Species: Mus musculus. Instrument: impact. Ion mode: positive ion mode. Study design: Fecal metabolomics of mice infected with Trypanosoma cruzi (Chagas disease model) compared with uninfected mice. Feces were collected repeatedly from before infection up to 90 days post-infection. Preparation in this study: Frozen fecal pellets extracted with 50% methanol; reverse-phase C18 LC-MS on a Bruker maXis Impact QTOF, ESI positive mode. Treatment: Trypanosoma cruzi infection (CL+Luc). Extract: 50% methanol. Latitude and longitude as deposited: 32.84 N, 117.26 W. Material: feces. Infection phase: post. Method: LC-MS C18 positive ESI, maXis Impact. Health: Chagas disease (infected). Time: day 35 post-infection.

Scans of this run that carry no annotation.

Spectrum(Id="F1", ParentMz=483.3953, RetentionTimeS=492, x=[321.278,322.279,331.259,399.318,400.326,451.362,480.314,481.261,481.367], int=[0.102,0.038,0.054,0.080,0.056,0.062,0.088,0.194,1.000])

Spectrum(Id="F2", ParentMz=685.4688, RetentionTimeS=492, x=[87.048,99.087,103.045,108.090,115.079,117.096,137.112,147.069,157.106,157.126,163.099,175.136,233.180,313.203,331.210,389.252,447.291,651.392], int=[0.507,0.345,0.327,0.763,0.373,1.000,0.253,0.224,0.373,0.436,0.231,0.660,0.625,0.231,0.244,0.207,0.220,0.225])

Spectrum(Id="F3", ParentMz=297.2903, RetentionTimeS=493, x=[69.075,79.059,81.075,83.090,93.075,95.090,97.069,97.107,107.090,109.106,111.085,121.106,135.120,149.137,163.152,177.167,247.243,265.254], int=[0.283,0.407,0.446,0.628,0.608,0.524,0.514,0.460,0.679,0.427,0.294,0.898,1.000,0.698,0.215,0.351,0.309,0.224])

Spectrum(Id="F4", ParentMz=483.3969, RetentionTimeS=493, x=[187.039,321.280,322.286,453.370,465.366,480.322,481.258,481.321,481.365], int=[0.123,1.000,0.189,0.427,0.081,0.109,0.150,0.235,0.978])

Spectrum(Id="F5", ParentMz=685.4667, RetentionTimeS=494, x=[99.085,103.046,108.090,115.079,117.094,157.124,175.136,233.174,313.200,331.209,361.188,389.248,447.300,477.266,535.309,651.396,656.436,656.941], int=[0.382,0.207,0.644,0.254,1.000,0.386,0.857,0.319,0.277,0.205,0.256,0.210,0.268,0.333,0.251,0.328,0.261,0.237])

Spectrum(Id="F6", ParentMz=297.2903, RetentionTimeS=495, x=[69.075,79.058,81.075,83.091,93.074,95.090,97.069,97.106,107.090,109.106,111.084,111.121,121.106,125.101,135.121,149.137,163.152,247.245], int=[0.316,0.409,0.430,0.441,0.691,0.953,0.394,0.643,0.623,0.325,0.302,0.303,0.835,0.291,1.000,0.522,0.315,0.359])

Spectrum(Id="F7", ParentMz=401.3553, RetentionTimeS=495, x=[95.090,97.069,109.069,109.105,110.073,121.106,123.085,133.106,135.121,147.120,149.136,159.121,161.137,177.130,299.239,365.323,383.334,384.336], int=[0.113,0.629,1.000,0.080,0.083,0.077,0.164,0.085,0.071,0.073,0.069,0.065,0.076,0.081,0.153,0.096,0.277,0.069])

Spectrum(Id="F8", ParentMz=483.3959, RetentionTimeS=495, x=[321.279,409.301,481.257,481.367], int=[0.127,0.050,0.053,1.000])

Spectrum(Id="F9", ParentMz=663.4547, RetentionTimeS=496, x=[89.065,103.044,117.095,133.090,137.117,157.124,175.136,255.163,375.203,433.242,447.296,505.327,549.324,607.370,634.430,634.930,660.470,661.461], int=[0.303,0.386,0.736,0.303,0.308,0.383,0.877,0.308,0.594,0.331,0.339,0.300,0.425,0.347,0.475,0.439,0.311,1.000])

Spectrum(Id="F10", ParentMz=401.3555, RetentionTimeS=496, x=[95.090,97.069,107.089,109.069,109.105,110.072,121.106,123.085,133.104,135.121,147.121,159.120,161.137,163.116,177.131,299.239,383.334,384.337], int=[0.086,0.623,0.059,1.000,0.080,0.089,0.086,0.174,0.078,0.069,0.072,0.085,0.091,0.073,0.084,0.125,0.210,0.071])

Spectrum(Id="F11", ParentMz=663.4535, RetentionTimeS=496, x=[103.042,117.095,118.097,157.127,175.136,233.180,313.201,331.213,389.254,433.241,491.285,521.336,549.330,634.434,634.931,660.432,661.424,661.473], int=[0.219,1.000,0.231,0.461,0.628,0.568,0.228,0.268,0.418,0.297,0.340,0.271,0.343,0.331,0.262,0.476,0.510,0.478])

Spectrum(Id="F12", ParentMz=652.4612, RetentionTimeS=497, x=[103.043,117.095,161.083,175.136,233.181,337.275,375.197,433.239,491.282,492.285,549.325,550.332,596.063,607.371,608.365,649.422,650.075,650.416], int=[1.000,0.743,0.458,0.605,0.549,0.370,0.433,0.880,0.634,0.433,0.490,0.387,0.384,0.732,0.370,0.637,0.581,0.620])

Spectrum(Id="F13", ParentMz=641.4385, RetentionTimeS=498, x=[87.047,99.085,115.080,117.095,133.092,137.111,157.127,175.136,233.176,331.209,389.217,447.269,505.303,535.347,612.413,612.925,613.420,621.386], int=[0.359,0.409,0.685,0.929,0.267,0.395,0.427,0.442,0.472,0.258,0.383,0.344,0.273,0.374,1.000,0.602,0.362,0.276])

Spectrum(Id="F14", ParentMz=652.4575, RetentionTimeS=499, x=[99.086,103.044,108.091,115.078,117.096,131.078,133.089,157.126,175.134,491.283,596.058,607.368,612.925,649.410,649.913,650.082,650.413,650.879], int=[0.284,0.233,0.219,0.474,0.656,0.330,0.276,0.497,0.472,0.236,0.236,0.298,0.227,0.327,0.438,0.338,1.000,0.236])

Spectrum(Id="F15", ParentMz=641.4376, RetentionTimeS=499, x=[81.036,89.065,99.085,117.059,117.094,175.138,233.177,313.199,331.179,331.215,389.222,447.260,535.342,542.248,612.412,612.922,613.424,621.381], int=[0.183,0.299,0.369,0.186,0.450,0.420,0.274,0.299,0.213,0.178,0.511,0.367,0.218,0.261,1.000,0.880,0.203,0.306])

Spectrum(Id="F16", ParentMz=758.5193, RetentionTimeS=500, x=[87.049,99.085,103.045,108.090,115.082,117.096,133.092,137.113,157.105,157.126,158.080,166.131,175.136,177.116,233.179,449.235,681.395,756.484], int=[0.633,0.250,0.264,0.738,0.246,1.000,0.445,0.322,0.244,0.535,0.230,0.212,0.776,0.233,0.501,0.221,0.206,0.219])

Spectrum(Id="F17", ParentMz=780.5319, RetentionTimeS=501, x=[87.050,99.084,108.089,115.079,117.095,133.089,157.109,157.126,175.136,186.131,233.176,235.120,291.219,331.216,447.295,505.341,667.375,779.008], int=[0.275,0.312,0.364,0.228,1.000,0.293,0.371,0.619,0.982,0.176,0.393,0.217,0.219,0.277,0.274,0.183,0.223,0.187])

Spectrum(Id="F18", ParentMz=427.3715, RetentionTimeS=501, x=[81.075,109.104,137.101,149.100,163.116,165.095,166.096,175.113,177.094,189.095,189.131,191.108,203.110,205.126,219.139], int=[0.035,0.032,0.064,0.143,0.101,1.000,0.091,0.031,0.097,0.055,0.038,0.075,0.057,0.146,0.047])

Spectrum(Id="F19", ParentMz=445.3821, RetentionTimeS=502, x=[83.091,135.121,149.099,163.114,165.095,166.098,177.096,189.096,191.109,203.112,205.126,217.124,219.141,231.141,427.363,428.362,443.299,443.328], int=[0.057,0.075,0.203,0.154,1.000,0.236,0.146,0.113,0.231,0.162,0.269,0.073,0.085,0.118,0.171,0.064,0.101,0.117])

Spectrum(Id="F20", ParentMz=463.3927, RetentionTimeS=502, x=[83.091,97.106,149.100,163.115,165.095,166.098,177.095,189.095,191.108,203.111,205.125,217.124,219.140,231.142,233.155,345.280,427.358,428.361], int=[0.047,0.057,0.098,0.100,1.000,0.115,0.135,0.040,0.139,0.072,0.222,0.046,0.077,0.100,0.040,0.039,0.203,0.074])

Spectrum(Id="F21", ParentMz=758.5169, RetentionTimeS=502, x=[87.049,99.088,103.043,108.092,115.080,117.096,137.110,157.122,166.130,175.137,233.179,331.212,389.259,447.289,505.334,565.318,681.400,739.451], int=[0.216,0.231,0.230,0.215,0.243,0.949,0.307,0.285,0.206,1.000,0.466,0.304,0.207,0.234,0.215,0.201,0.198,0.254])

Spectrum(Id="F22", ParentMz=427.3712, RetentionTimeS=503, x=[69.075,81.076,83.093,95.091,97.105,107.091,109.106,137.098,149.099,151.078,163.114,164.115,165.095,166.097,177.094,191.110,203.111,205.126], int=[0.063,0.055,0.075,0.068,0.041,0.057,0.089,0.056,0.142,0.086,0.103,0.042,1.000,0.127,0.136,0.125,0.090,0.181])

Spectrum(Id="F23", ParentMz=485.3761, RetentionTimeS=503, x=[482.376,483.380], int=[0.189,1.000])

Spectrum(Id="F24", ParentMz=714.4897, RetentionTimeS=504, x=[87.050,99.084,108.090,115.081,117.094,137.111,157.126,175.137,233.177,306.281,389.252,447.296,477.264,535.308,593.354,651.398,685.980,709.432], int=[0.671,0.532,0.517,0.312,1.000,0.444,0.738,0.981,0.652,0.318,0.367,0.491,0.300,0.366,0.305,0.367,0.298,0.355])

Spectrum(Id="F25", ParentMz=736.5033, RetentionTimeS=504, x=[87.049,103.043,108.089,115.080,117.095,137.113,157.108,157.125,175.135,233.178,313.205,371.241,389.254,447.296,463.246,505.334,695.422,725.469], int=[0.401,0.333,0.264,0.388,0.627,0.318,0.462,0.400,1.000,0.595,0.391,0.234,0.589,0.441,0.236,0.242,0.286,0.274])

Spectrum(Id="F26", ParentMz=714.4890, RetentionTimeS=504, x=[87.049,99.083,103.045,108.090,115.079,117.096,157.110,175.137,186.126,233.178,306.283,361.179,419.227,477.275,505.334,593.356,651.391,709.442], int=[0.270,0.188,0.187,0.448,0.353,1.000,0.269,0.365,0.219,0.306,0.201,0.209,0.224,0.248,0.211,0.226,0.193,0.225])

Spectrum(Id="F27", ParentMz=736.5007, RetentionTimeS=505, x=[87.050,99.085,108.092,115.078,117.096,133.090,151.091,157.108,157.124,175.136,233.179,291.216,389.257,447.295,637.373,707.479,733.135,733.461], int=[0.302,0.335,0.385,0.231,1.000,0.260,0.243,0.248,0.217,0.769,0.370,0.220,0.427,0.462,0.182,0.231,0.305,0.219])

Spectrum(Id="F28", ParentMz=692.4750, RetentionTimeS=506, x=[87.049,99.086,103.045,108.090,115.080,117.095,157.124,175.137,233.180,331.210,375.199,389.254,433.249,447.298,663.447,663.958,665.403,689.453], int=[0.567,0.693,0.353,0.419,0.483,1.000,0.539,0.686,0.308,0.300,0.392,0.609,0.296,0.300,0.456,0.419,0.515,0.348])

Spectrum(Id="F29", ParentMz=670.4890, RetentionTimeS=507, x=[87.049,99.085,108.090,115.081,117.094,131.078,132.101,133.092,137.110,157.128,166.137,175.137,233.179,615.415,641.429,667.488], int=[0.562,0.318,0.867,0.231,0.886,0.259,0.163,0.350,0.165,0.451,0.182,1.000,0.447,0.248,0.263,0.239])

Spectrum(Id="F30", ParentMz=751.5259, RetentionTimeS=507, x=[89.065,99.084,108.089,115.080,117.095,131.075,133.090,157.107,157.128,175.136,177.117,189.120,233.182,447.289,505.336,747.977,748.477,749.504], int=[0.263,0.390,0.273,0.263,1.000,0.270,0.203,0.376,0.407,0.557,0.261,0.201,0.423,0.261,0.208,0.233,0.238,0.803])

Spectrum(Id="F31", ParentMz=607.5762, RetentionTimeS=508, x=[109.106,121.105,123.120,135.121,149.137,163.153,175.152,179.184,189.167,191.183,203.183,205.198,217.199,243.213,257.229,285.260,369.354,370.357], int=[0.090,0.072,0.069,0.115,0.115,0.082,0.073,0.083,0.128,0.068,0.128,0.100,0.092,0.075,0.116,0.127,1.000,0.335])

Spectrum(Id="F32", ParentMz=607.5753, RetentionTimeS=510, x=[95.089,109.105,121.105,135.121,137.136,149.137,163.152,189.168,191.183,203.182,205.198,217.198,243.213,257.230,259.246,285.261,369.354,370.358], int=[0.100,0.107,0.069,0.145,0.069,0.154,0.070,0.146,0.071,0.105,0.110,0.072,0.089,0.148,0.072,0.138,1.000,0.293])

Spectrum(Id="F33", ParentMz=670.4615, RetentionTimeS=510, x=[99.087,108.090,117.059,117.095,157.129,175.135,233.178,313.199,331.179,389.219,389.251,447.259,505.301,563.347,621.390,641.435,641.939,642.438], int=[0.359,0.312,0.308,0.607,0.300,0.508,0.399,0.314,0.283,0.492,0.447,0.679,0.443,0.335,0.306,1.000,0.627,0.352])

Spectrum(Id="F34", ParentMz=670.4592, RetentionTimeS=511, x=[87.047,117.095,132.105,175.138,233.179,313.200,331.212,389.220,389.248,447.255,447.298,505.298,505.338,563.342,621.380,641.435,641.940,642.436], int=[0.237,0.752,0.617,0.838,0.309,0.317,0.279,0.347,0.479,0.303,0.455,0.339,0.241,0.303,0.335,1.000,0.696,0.257])

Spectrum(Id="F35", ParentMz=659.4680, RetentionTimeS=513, x=[87.049,99.085,108.090,117.058,117.095,157.109,157.125,175.102,175.136,233.178,389.212,389.251,447.257,447.288,505.298,506.301,563.342,621.386], int=[0.271,0.430,0.383,0.471,1.000,0.252,0.250,0.301,0.549,0.340,0.373,0.402,0.594,0.379,0.779,0.381,0.639,0.541])

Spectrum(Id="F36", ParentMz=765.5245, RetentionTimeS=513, x=[87.049,99.084,103.046,108.090,117.095,137.111,157.108,157.127,175.136,186.128,233.175,389.256,463.249,521.295,579.337,695.419,753.464,763.541], int=[0.262,0.340,0.245,0.525,1.000,0.389,0.265,0.441,0.674,0.424,0.449,0.317,0.227,0.262,0.228,0.256,0.289,0.478])

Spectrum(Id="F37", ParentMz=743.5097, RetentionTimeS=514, x=[81.037,87.048,99.086,108.090,115.080,117.095,137.110,157.126,175.136,186.127,233.177,371.236,389.256,447.295,477.270,505.336,709.438,714.987], int=[0.218,0.567,0.367,0.652,0.360,1.000,0.348,0.295,0.553,0.231,0.404,0.201,0.269,0.203,0.242,0.235,0.242,0.227])

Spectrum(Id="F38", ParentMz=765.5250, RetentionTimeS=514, x=[87.050,99.083,103.043,108.090,115.082,117.095,137.110,147.069,157.107,175.137,186.128,233.179,313.202,389.253,447.293,637.378,753.458,763.547], int=[0.231,0.175,0.165,0.214,0.233,1.000,0.133,0.145,0.198,0.554,0.246,0.396,0.130,0.179,0.186,0.128,0.251,0.205])

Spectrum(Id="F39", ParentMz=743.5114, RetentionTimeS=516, x=[87.048,99.086,103.044,108.090,115.081,117.095,157.106,157.127,175.136,233.177,313.201,361.182,389.256,419.228,447.293,477.263,535.305,709.441], int=[0.318,0.550,0.445,0.527,0.412,1.000,0.296,0.377,0.579,0.400,0.324,0.349,0.409,0.319,0.365,0.339,0.305,0.281])

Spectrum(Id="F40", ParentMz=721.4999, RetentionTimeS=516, x=[87.049,99.084,103.045,108.090,115.079,117.096,137.111,157.127,175.137,179.100,184.078,233.177,433.243,491.284,549.328,665.410,719.472,719.529], int=[0.517,0.486,0.336,0.633,0.342,1.000,0.387,0.585,0.932,0.308,0.532,0.576,0.430,0.303,0.327,0.299,0.300,0.574])

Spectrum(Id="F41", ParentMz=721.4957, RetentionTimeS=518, x=[99.086,103.044,108.091,115.080,117.095,157.111,157.126,175.135,233.177,389.250,433.246,447.296,491.291,505.336,607.366,665.407,692.472,719.530], int=[0.321,0.260,0.466,0.364,1.000,0.382,0.553,0.519,0.347,0.304,0.337,0.267,0.357,0.348,0.228,0.298,0.260,0.393])

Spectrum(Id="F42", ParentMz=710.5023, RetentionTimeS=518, x=[103.044,115.080,117.096,133.088,157.126,161.083,175.135,233.175,375.203,433.245,491.285,549.321,607.367,654.439,665.410,707.473,707.979,708.460], int=[0.985,0.603,0.962,0.437,0.562,0.528,0.648,0.418,0.749,0.929,0.975,0.618,0.740,0.418,0.805,1.000,0.449,0.559])

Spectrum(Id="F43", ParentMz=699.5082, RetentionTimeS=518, x=[87.049,89.062,99.084,108.090,115.079,117.094,133.093,157.127,175.136,177.113,233.176,371.245,429.285,505.339,639.754,670.462,696.465,697.430], int=[0.680,0.257,0.408,1.000,0.723,0.972,0.254,0.655,0.716,0.327,0.630,0.267,0.282,0.327,0.267,0.385,0.479,0.446])

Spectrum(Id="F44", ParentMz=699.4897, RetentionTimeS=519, x=[87.049,99.085,108.090,115.080,117.059,117.094,157.124,175.137,233.181,331.208,389.243,639.424,639.766,670.455,670.970,679.424,697.417,697.756], int=[0.405,0.396,0.676,0.541,0.196,1.000,0.404,0.678,0.215,0.193,0.246,0.202,0.264,0.198,0.298,0.221,0.226,0.276])

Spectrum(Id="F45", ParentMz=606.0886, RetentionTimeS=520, x=[89.065,99.085,108.091,115.080,117.095,133.090,157.124,175.137,369.355,389.250,429.292,447.294,505.338,539.307,597.350,603.417,604.359,604.415], int=[0.321,0.440,0.318,0.416,1.000,0.419,0.451,0.507,0.461,0.345,0.356,0.411,0.377,0.332,0.371,0.926,0.419,0.448])

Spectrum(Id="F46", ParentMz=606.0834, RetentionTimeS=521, x=[89.064,99.084,108.091,117.095,144.082,177.117,313.201,389.254,447.292,491.301,505.335,553.320,563.380,597.353,603.366,603.423,604.052,604.395], int=[0.491,0.516,0.576,1.000,0.402,0.373,0.557,0.649,0.554,0.402,0.494,0.611,0.424,0.475,0.430,0.703,0.418,0.566])

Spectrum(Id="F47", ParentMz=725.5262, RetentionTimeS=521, x=[99.084,115.081,117.096,133.090,175.136,233.178,389.250,405.250,463.286,521.328,637.410,669.445,695.457,721.477,721.974,722.474,722.981,723.480], int=[0.106,0.126,0.373,0.132,0.224,0.127,0.135,0.102,0.202,0.124,0.108,0.132,0.133,0.133,1.000,0.661,0.356,0.182])

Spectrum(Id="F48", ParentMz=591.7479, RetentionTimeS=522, x=[87.049,99.085,117.095,133.090,157.127,233.181,331.210,382.224,389.251,437.237,440.275,447.294,505.335,553.325,563.378,567.340,589.383,589.689], int=[0.406,0.519,1.000,0.687,0.436,0.352,0.379,0.522,0.570,0.671,0.319,0.582,0.510,0.513,0.451,0.328,0.421,0.493])

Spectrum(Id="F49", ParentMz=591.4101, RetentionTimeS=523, x=[87.049,89.064,99.085,117.096,133.090,175.137,177.116,331.212,389.258,393.205,411.247,437.239,447.298,505.326,506.360,567.338,589.382,589.705], int=[0.656,0.367,0.534,1.000,0.495,0.514,0.389,0.386,0.614,0.352,0.375,0.623,0.790,0.412,0.338,0.347,0.602,0.446])

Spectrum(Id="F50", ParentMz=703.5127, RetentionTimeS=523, x=[117.095,175.137,419.267,477.306,593.392,670.953,699.462,699.962,700.121,700.464,700.966,701.467], int=[0.065,0.035,0.040,0.045,0.036,0.044,0.109,1.000,0.041,0.763,0.233,0.089])

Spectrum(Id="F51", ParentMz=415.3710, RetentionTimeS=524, x=[123.084,151.079,152.083,165.096,177.094,191.110,192.113,205.130], int=[0.065,1.000,0.130,0.035,0.062,0.208,0.036,0.040])

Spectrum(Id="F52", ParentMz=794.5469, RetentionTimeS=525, x=[87.049,108.091,115.079,117.096,157.109,157.125,175.137,186.127,233.179,389.255,447.297,579.330,621.422,695.419,753.462,791.503,791.849,792.182], int=[0.389,0.392,0.317,1.000,0.283,0.324,0.605,0.288,0.357,0.403,0.271,0.256,0.264,0.385,0.275,0.541,0.443,0.260])

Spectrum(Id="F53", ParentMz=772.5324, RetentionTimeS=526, x=[87.049,99.084,103.042,108.089,115.080,117.095,157.107,157.129,175.136,186.128,233.179,361.190,389.247,419.234,447.294,477.264,709.434,767.473], int=[0.380,0.176,0.238,0.305,0.290,1.000,0.329,0.290,0.623,0.201,0.306,0.195,0.233,0.178,0.241,0.199,0.231,0.269])

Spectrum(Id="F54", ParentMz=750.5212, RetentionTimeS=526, x=[87.048,99.085,108.090,115.079,117.095,137.111,157.127,175.136,186.130,233.178,389.248,688.458,721.496,747.485,747.822,748.153,748.492,748.824], int=[0.209,0.166,0.436,0.166,0.464,0.203,0.304,0.513,0.111,0.211,0.127,0.128,0.145,0.885,1.000,0.831,0.508,0.130])

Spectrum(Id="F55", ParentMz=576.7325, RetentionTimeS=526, x=[99.084,108.090,117.091,175.142,313.202,331.207,349.182,389.250,393.211,445.280,447.280,563.378,573.405], int=[0.435,0.339,0.347,0.485,0.368,0.351,0.381,1.000,0.418,0.326,0.535,0.448,0.489])

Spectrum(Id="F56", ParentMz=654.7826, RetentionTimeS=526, x=[89.064,99.084,117.095,137.112,144.085,157.126,175.137,333.193,389.248,435.259,447.291,463.287,505.338,595.365,595.409,595.731,596.078,653.063], int=[0.405,0.427,1.000,0.401,0.547,0.637,0.715,0.374,0.423,0.359,0.798,0.390,0.696,0.371,0.701,0.723,0.573,0.573])

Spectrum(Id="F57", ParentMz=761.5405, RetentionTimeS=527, x=[103.043,117.095,147.069,157.124,175.136,233.176,361.185,419.228,477.269,535.312,593.351,651.397,709.433,757.996,758.505,759.011,759.516,759.849], int=[0.367,0.509,0.294,0.375,0.561,0.396,0.323,0.605,0.453,0.394,0.337,0.577,0.494,0.368,1.000,0.808,0.776,0.456])

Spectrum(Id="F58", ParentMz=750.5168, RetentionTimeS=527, x=[99.085,103.044,108.091,115.080,117.095,157.126,175.137,233.176,389.252,433.246,447.295,491.288,549.330,747.486,747.820,748.154,748.487,748.819], int=[0.105,0.149,0.082,0.095,0.260,0.116,0.203,0.100,0.088,0.102,0.106,0.086,0.083,0.924,1.000,0.722,0.356,0.103])

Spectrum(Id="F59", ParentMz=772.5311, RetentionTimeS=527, x=[81.039,87.050,99.085,103.047,108.087,115.077,117.095,133.091,157.109,157.122,175.136,233.177,313.198,389.250,447.295,563.368,565.359,651.391], int=[0.322,0.300,0.426,0.264,0.307,0.358,1.000,0.371,0.332,0.335,0.936,0.324,0.266,0.322,0.287,0.271,0.281,0.335])

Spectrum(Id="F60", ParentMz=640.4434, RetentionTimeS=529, x=[99.085,108.090,115.079,117.096,133.091,175.139,233.178,313.203,331.209,371.241,389.249,447.296,505.337,583.328,637.394,637.741,638.395,638.717], int=[0.380,0.426,0.343,1.000,0.567,0.623,0.336,0.414,0.433,0.354,0.326,0.637,0.324,0.572,0.350,0.352,0.391,0.329])

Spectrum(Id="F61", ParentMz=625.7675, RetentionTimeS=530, x=[87.050,99.084,115.080,117.094,133.091,175.133,389.254,447.293,477.983,539.305,540.010,541.010,597.343,622.030,622.714,623.033,623.407,624.038], int=[0.077,0.094,0.107,0.106,0.116,0.096,0.091,0.097,0.073,0.070,0.124,0.140,0.080,0.926,0.068,1.000,0.081,0.243])

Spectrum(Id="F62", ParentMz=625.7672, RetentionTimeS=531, x=[87.048,117.095,133.091,144.080,175.137,389.250,447.294,477.988,505.335,520.317,539.303,540.005,541.009,563.383,622.029,623.030,623.388,624.035], int=[0.075,0.165,0.075,0.069,0.120,0.082,0.107,0.088,0.069,0.070,0.064,0.110,0.074,0.096,0.739,1.000,0.065,0.159])

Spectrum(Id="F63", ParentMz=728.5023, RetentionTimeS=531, x=[99.085,115.079,117.095,133.089,137.111,157.125,175.137,233.180,389.216,389.251,447.253,447.292,505.327,563.379,621.387,699.482,699.981,703.797], int=[0.398,0.259,0.921,0.248,0.299,0.490,1.000,0.332,0.238,0.298,0.311,0.454,0.295,0.259,0.256,0.419,0.308,0.296])

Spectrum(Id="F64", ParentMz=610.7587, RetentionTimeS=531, x=[87.049,99.084,115.079,117.096,133.092,157.128,175.135,177.117,233.180,313.198,331.211,349.183,389.253,437.237,447.294,505.334,608.045,608.726], int=[0.341,0.400,0.483,0.901,0.392,0.629,1.000,0.392,0.377,0.506,0.303,0.407,0.614,0.739,0.661,0.415,0.487,0.360])

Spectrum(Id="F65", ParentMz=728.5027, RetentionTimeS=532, x=[87.049,108.092,115.081,117.059,117.095,157.109,175.137,186.129,233.177,313.203,331.208,389.217,389.254,447.296,505.310,563.344,679.420,699.483], int=[0.323,0.366,0.312,0.262,1.000,0.398,0.788,0.268,0.373,0.278,0.293,0.322,0.530,0.374,0.419,0.263,0.304,0.547])

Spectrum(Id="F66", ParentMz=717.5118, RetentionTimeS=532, x=[87.048,99.085,115.079,117.058,117.096,157.129,175.101,175.136,233.177,389.215,389.253,447.262,505.305,563.343,621.384,679.422,714.482,714.984], int=[0.629,0.434,0.546,0.675,0.760,0.427,0.438,0.660,0.836,0.922,0.449,0.811,1.000,0.632,0.882,0.681,0.747,0.476])

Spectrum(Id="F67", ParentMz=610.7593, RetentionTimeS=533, x=[99.085,115.079,117.095,133.089,175.138,233.179,255.157,313.199,389.250,437.239,447.296,495.280,498.312,505.334,553.323,563.375,608.404,609.024], int=[0.320,0.443,1.000,0.337,0.630,0.463,0.317,0.443,0.592,0.259,0.653,0.391,0.343,0.416,0.401,0.323,0.259,0.244])

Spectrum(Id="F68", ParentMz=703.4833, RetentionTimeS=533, x=[87.049,89.066,99.084,108.091,115.081,117.095,133.089,137.112,157.125,166.094,175.135,184.075,233.179,389.230,699.970,700.470,700.981,701.752], int=[0.275,0.271,0.353,0.556,0.484,0.827,0.410,0.334,0.463,0.357,0.772,0.304,0.285,0.294,1.000,0.509,0.296,0.385])

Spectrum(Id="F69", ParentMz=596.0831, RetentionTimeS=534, x=[87.049,89.064,99.085,115.080,117.095,133.090,157.127,175.136,331.215,349.184,389.250,393.211,447.290,451.252,505.334,509.293,563.372,567.329], int=[0.379,0.455,0.641,0.241,1.000,0.465,0.358,0.583,0.255,0.345,0.746,0.331,0.717,0.298,0.527,0.341,0.345,0.462])

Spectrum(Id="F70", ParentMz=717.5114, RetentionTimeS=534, x=[87.050,99.086,108.091,115.080,117.059,117.095,157.126,175.137,233.178,389.217,389.254,447.257,505.300,563.340,621.380,622.383,679.434,680.428], int=[0.419,0.425,0.594,0.732,0.520,1.000,0.501,0.715,0.299,0.400,0.322,0.796,0.748,0.631,0.547,0.278,0.463,0.471])

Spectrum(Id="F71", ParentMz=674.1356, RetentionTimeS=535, x=[89.064,99.083,108.090,117.095,133.091,144.080,389.246,418.258,614.743,615.422,670.460,670.700,670.876,670.959,671.458,671.962,672.401,672.457], int=[0.069,0.050,0.050,0.102,0.088,0.043,0.044,0.042,0.072,0.049,0.412,0.048,0.051,1.000,0.520,0.171,0.049,0.049])

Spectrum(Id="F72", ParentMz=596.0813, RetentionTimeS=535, x=[115.077,117.095,133.090,157.125,175.138,177.115,313.199,331.211,349.184,389.211,389.249,393.212,447.295,451.257,505.342,509.293,563.380,581.352], int=[0.458,0.955,0.677,0.534,0.921,0.362,0.512,0.372,0.475,0.350,0.808,1.000,0.808,0.382,0.648,0.330,0.505,0.365])

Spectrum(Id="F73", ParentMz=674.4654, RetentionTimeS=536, x=[87.049,89.064,99.085,117.095,133.089,157.126,177.115,505.338,579.373,614.747,615.080,670.454,670.960,671.459,671.756,671.960,672.400,672.739], int=[0.101,0.097,0.101,0.211,0.171,0.085,0.081,0.106,0.087,0.099,0.122,0.089,1.000,0.683,0.163,0.285,0.108,0.120])

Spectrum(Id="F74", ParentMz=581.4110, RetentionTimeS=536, x=[87.048,115.080,117.095,133.087,157.124,175.138,305.165,313.203,327.203,331.216,349.186,389.253,407.225,447.297,465.271,505.341,523.309,563.380], int=[0.363,0.392,1.000,0.331,0.286,0.811,0.249,0.463,0.239,0.439,0.600,0.804,0.325,0.433,0.249,0.420,0.584,0.365])
